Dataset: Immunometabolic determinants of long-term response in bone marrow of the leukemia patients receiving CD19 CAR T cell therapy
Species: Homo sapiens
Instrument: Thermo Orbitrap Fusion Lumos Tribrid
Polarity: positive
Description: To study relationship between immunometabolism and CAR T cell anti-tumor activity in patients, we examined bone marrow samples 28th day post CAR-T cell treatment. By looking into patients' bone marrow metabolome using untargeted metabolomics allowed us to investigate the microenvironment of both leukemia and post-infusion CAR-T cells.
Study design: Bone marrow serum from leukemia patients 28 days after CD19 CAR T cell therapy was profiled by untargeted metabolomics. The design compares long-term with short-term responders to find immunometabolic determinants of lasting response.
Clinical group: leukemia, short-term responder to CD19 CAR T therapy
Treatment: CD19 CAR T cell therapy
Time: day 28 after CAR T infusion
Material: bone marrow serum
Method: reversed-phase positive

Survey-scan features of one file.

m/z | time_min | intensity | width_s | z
535.3862 | 9.94 | 2.0e6 | 8 | 2
545.8757 | 9.94 | 1.9e6 | 8 | 2
448.3377 | 9.95 | 3.7e6 | 8 | 2
1068.7615 | 9.95 | 1.6e6 | 7 | 1
509.6991 | 9.95 | 1.4e6 | 9 | 3
525.0432 | 9.95 | 9.5e5 | 7 | -
528.3086 | 9.96 | 5.3e6 | 3 | 1
629.9451 | 9.96 | 2.7e6 | 7 | 2
640.9361 | 9.96 | 1.7e6 | 8 | 2
851.0927 | 9.96 | 1.4e6 | 5 | -
651.1215 | 9.96 | 1.4e6 | 7 | 3
725.0050 | 9.96 | 1.3e6 | 8 | -
621.4318 | 9.96 | 1.0e6 | 13 | -
408.2480 | 9.96 | 9.7e5 | 29 | -
734.0203 | 9.97 | 7.0e6 | 8 | 2
534.8847 | 9.97 | 4.2e6 | 7 | 1
178.2876 | 9.97 | 3.8e6 | 2 | -
587.7481 | 9.97 | 2.4e6 | 8 | -
558.3979 | 9.97 | 2.3e6 | 9 | -
573.0727 | 9.97 | 2.3e6 | 8 | 3
757.0358 | 9.97 | 1.1e6 | 8 | -
416.2646 | 9.98 | 2.2e6 | 3 | -
608.4334 | 9.98 | 2.2e6 | 6 | -
828.5786 | 9.98 | 2.1e6 | 6 | 2
636.4462 | 9.98 | 1.9e6 | 8 | 3
693.4757 | 9.98 | 1.2e6 | 9 | -
526.3732 | 9.98 | 1.2e6 | 7 | -
735.9964 | 9.98 | 1.1e6 | 6 | 2
651.7906 | 9.98 | 9.9e5 | 7 | -
504.3585 | 9.98 | 9.7e5 | 7 | -
512.8714 | 9.99 | 3.6e6 | 7 | 2
110.0200 | 9.99 | 1.3e6 | 37 | -
402.2642 | 9.99 | 1.1e6 | 3 | -
498.4004 | 9.99 | 1.1e6 | 3 | -
115.9640 | 10.00 | 4.2e6 | 8 | -
275.6256 | 10.00 | 3.3e6 | 6 | -
276.1249 | 10.00 | 3.1e6 | 6 | 2
558.7320 | 10.00 | 2.4e6 | 6 | 3
1024.7354 | 10.00 | 2.4e6 | 7 | 1
516.3066 | 10.00 | 2.3e6 | 5 | -
618.9230 | 10.00 | 2.3e6 | 7 | 2
357.3002 | 10.00 | 2.1e6 | 3 | -
397.2928 | 10.00 | 1.6e6 | 3 | -
850.5917 | 10.00 | 1.4e6 | 8 | -
694.4782 | 10.00 | 1.3e6 | 6 | -
112.5195 | 10.00 | 1.3e6 | 6 | -
725.5066 | 10.00 | 1.0e6 | 10 | -
839.5705 | 10.00 | 9.7e5 | 4 | -
644.4949 | 10.01 | 4.8e6 | 6 | 1
713.9830 | 10.01 | 1.6e6 | 6 | -
573.7416 | 10.01 | 1.3e6 | 8 | -
158.9860 | 10.01 | 1.2e6 | 46 | -
551.2430 | 10.01 | 1.1e6 | 6 | -
339.2894 | 10.01 | 1.1e6 | 3 | -
476.3137 | 10.01 | 8.9e5 | 7 | -
607.9325 | 10.02 | 3.2e6 | 7 | 1
523.8626 | 10.02 | 1.8e6 | 7 | -
117.9595 | 10.02 | 1.8e6 | 72 | -
124.0869 | 10.02 | 1.8e6 | 8 | -
829.5815 | 10.02 | 1.2e6 | 7 | -
116.9619 | 10.03 | 6.0e6 | 33 | -
807.0668 | 10.03 | 2.8e6 | 8 | -
478.3292 | 10.03 | 2.2e6 | 54 | -
621.7707 | 10.03 | 1.7e6 | 7 | 3
713.0103 | 10.03 | 1.4e6 | 8 | -
178.2898 | 10.03 | 4.7e6 | 7 | -
712.5085 | 10.03 | 3.2e6 | 7 | -
585.9190 | 10.03 | 3.1e6 | 8 | 2
312.6337 | 10.03 | 2.9e6 | 3 | -
543.7219 | 10.03 | 2.5e6 | 6 | 3
528.4109 | 10.03 | 1.5e6 | 2 | -
607.0955 | 10.03 | 1.3e6 | 10 | -
714.4873 | 10.03 | 1.2e6 | 8 | -
552.7219 | 10.03 | 1.1e6 | 3 | -
484.2544 | 10.04 | 5.0e6 | 3 | 1
980.7091 | 10.04 | 4.4e6 | 7 | 1
313.1333 | 10.04 | 3.1e6 | 3 | 2
607.4300 | 10.04 | 2.3e6 | 6 | -
395.2065 | 10.04 | 2.2e6 | 3 | -
512.2857 | 10.04 | 2.0e6 | 3 | -
702.9927 | 10.04 | 1.9e6 | 7 | 2
590.3223 | 10.04 | 1.6e6 | 3 | -
680.9791 | 10.04 | 1.5e6 | 7 | 2
489.2098 | 10.04 | 1.5e6 | 2 | -
529.0464 | 10.04 | 1.5e6 | 7 | 3
501.8495 | 10.04 | 1.4e6 | 6 | -
649.4501 | 10.04 | 9.2e5 | 6 | -
490.8587 | 10.05 | 2.7e6 | 8 | 2
596.9099 | 10.05 | 1.8e6 | 8 | 2
417.3370 | 10.05 | 1.1e6 | 3 | -
672.4634 | 10.05 | 8.8e5 | 7 | -
399.2509 | 10.06 | 2.7e6 | 3 | -
396.3322 | 10.06 | 2.3e6 | 3 | -
454.2931 | 10.06 | 2.0e6 | 3 | -
101.0116 | 10.06 | 9.7e5 | 11 | -
379.3056 | 10.06 | 9.5e5 | 3 | -
787.0292 | 10.06 | 8.9e5 | 9 | -
151.0965 | 10.07 | 2.2e6 | 3 | -
592.4200 | 10.07 | 1.5e6 | 7 | 3
247.2268 | 10.07 | 1.4e6 | 3 | -
691.9702 | 10.07 | 1.4e6 | 8 | 2
195.1021 | 10.07 | 1.3e6 | 3 | -
655.7937 | 10.07 | 1.3e6 | 10 | -
607.7646 | 10.07 | 1.0e6 | 10 | -
670.8031 | 10.07 | 9.7e5 | 4 | -
112.5195 | 10.07 | 9.1e5 | 4 | -
785.0538 | 10.08 | 3.4e6 | 7 | -
355.2844 | 10.08 | 3.1e6 | 3 | -
563.9056 | 10.08 | 2.6e6 | 7 | 2
669.9571 | 10.08 | 1.5e6 | 8 | 2
400.7643 | 10.08 | 1.1e6 | 14 | -
884.4947 | 10.08 | 1.0e6 | 4 | -
650.4526 | 10.09 | 1.4e6 | 6 | -
668.9839 | 10.09 | 1.1e6 | 9 | -
879.6107 | 10.09 | 9.9e5 | 9 | 2
469.3470 | 10.09 | 9.6e5 | 9 | -
379.2435 | 10.09 | 9.3e5 | 10 | -
577.4059 | 10.09 | 9.2e5 | 11 | -
380.1679 | 10.10 | 2.2e6 | 3 | -
362.1573 | 10.10 | 1.3e6 | 3 | -
479.8362 | 10.10 | 1.2e6 | 6 | 2
350.1574 | 10.10 | 9.7e5 | 5 | -
477.3585 | 10.11 | 5.7e6 | 7 | 2
762.5386 | 10.11 | 5.0e6 | 8 | 2
574.8965 | 10.11 | 1.6e6 | 7 | 2
658.9662 | 10.11 | 1.5e6 | 6 | 2
578.0785 | 10.11 | 1.5e6 | 8 | 3
112.5195 | 10.11 | 1.2e6 | 3 | -
656.1279 | 10.11 | 1.1e6 | 8 | -
746.5624 | 10.12 | 6.6e6 | 6 | 1
936.6825 | 10.12 | 3.9e6 | 8 | 1
144.9821 | 10.12 | 3.0e6 | 34 | -
522.3466 | 10.12 | 2.2e6 | 3 | -
600.4684 | 10.12 | 2.2e6 | 5 | 1
468.8451 | 10.12 | 2.0e6 | 8 | -
288.6337 | 10.12 | 1.9e6 | 3 | -
641.4520 | 10.12 | 1.5e6 | 6 | -
593.0884 | 10.12 | 1.1e6 | 4 | -
740.5260 | 10.13 | 6.9e6 | 7 | 2
857.5977 | 10.13 | 1.0e6 | 8 | 2
541.8926 | 10.14 | 2.7e6 | 6 | 2
455.3454 | 10.14 | 1.9e6 | 6 | -
149.0233 | 10.14 | 1.8e6 | 4 | -
552.8833 | 10.14 | 1.6e6 | 6 | 2
279.1591 | 10.14 | 1.5e6 | 3 | -
647.9437 | 10.14 | 1.5e6 | 7 | -
1082.7757 | 10.14 | 1.2e6 | 6 | 1
601.2583 | 10.15 | 3.3e6 | 4 | 1
572.7997 | 10.15 | 2.5e6 | 3 | 2
563.0687 | 10.15 | 1.8e6 | 8 | 3
691.9139 | 10.15 | 1.7e6 | 4 | 2
600.2598 | 10.15 | 1.7e6 | 4 | -
1087.6715 | 10.15 | 1.7e6 | 3 | -
636.9526 | 10.15 | 1.6e6 | 6 | 2
299.6336 | 10.15 | 1.5e6 | 3 | -
835.5883 | 10.15 | 1.4e6 | 7 | 2
743.0036 | 10.15 | 1.3e6 | 6 | -
723.4996 | 10.15 | 1.0e6 | 8 | -
770.5675 | 10.15 | 9.0e5 | 8 | -
157.9885 | 10.16 | 6.6e6 | 81 | -
892.6559 | 10.16 | 5.2e6 | 6 | 1
577.7443 | 10.16 | 2.1e6 | 8 | -
572.3002 | 10.16 | 2.1e6 | 2 | -
124.0868 | 10.16 | 2.0e6 | 4 | -
614.9394 | 10.16 | 1.7e6 | 8 | -
446.8322 | 10.16 | 1.2e6 | 5 | -
691.4144 | 10.16 | 8.8e5 | 6 | -
178.2894 | 10.17 | 5.2e6 | 4 | -
719.5155 | 10.17 | 2.7e6 | 7 | -
401.2642 | 10.17 | 1.5e6 | 23 | -
626.4385 | 10.17 | 1.4e6 | 9 | 3
455.8470 | 10.17 | 1.1e6 | 5 | -
704.8257 | 10.17 | 1.0e6 | 8 | 3
479.3333 | 10.17 | 9.1e5 | 12 | -
720.9910 | 10.17 | 8.8e5 | 6 | -
100.0139 | 10.18 | 2.8e6 | 39 | -
156.9906 | 10.18 | 2.7e6 | 81 | -
131.5335 | 10.18 | 1.5e6 | 82 | -
641.1176 | 10.18 | 1.4e6 | 9 | -
720.0180 | 10.18 | 1.0e6 | 9 | -
648.4459 | 10.18 | 9.8e5 | 9 | -
754.5346 | 10.18 | 8.9e5 | 10 | -
732.5137 | 10.18 | 8.8e5 | 13 | -
718.5128 | 10.19 | 6.1e6 | 7 | 2
327.2507 | 10.19 | 4.4e6 | 5 | 1
548.3937 | 10.19 | 1.9e6 | 7 | 3
611.7668 | 10.19 | 1.2e6 | 8 | -
284.9110 | 10.19 | 1.2e6 | 20 | -
709.9997 | 10.19 | 9.9e5 | 6 | -
371.2769 | 10.19 | 9.5e5 | 10 | -
188.9787 | 10.19 | 8.7e5 | 11 | -
528.3924 | 10.20 | 6.3e6 | 8 | 2
350.3265 | 10.20 | 3.6e6 | 5 | 1
276.6224 | 10.20 | 2.1e6 | 3 | -
349.2948 | 10.20 | 2.0e6 | 5 | -
366.3213 | 10.20 | 1.8e6 | 5 | -
1038.7498 | 10.20 | 1.6e6 | 8 | 1
511.2108 | 10.20 | 1.4e6 | 3 | -
625.9301 | 10.20 | 1.1e6 | 6 | -
436.2822 | 10.20 | 1.0e6 | 2 | -
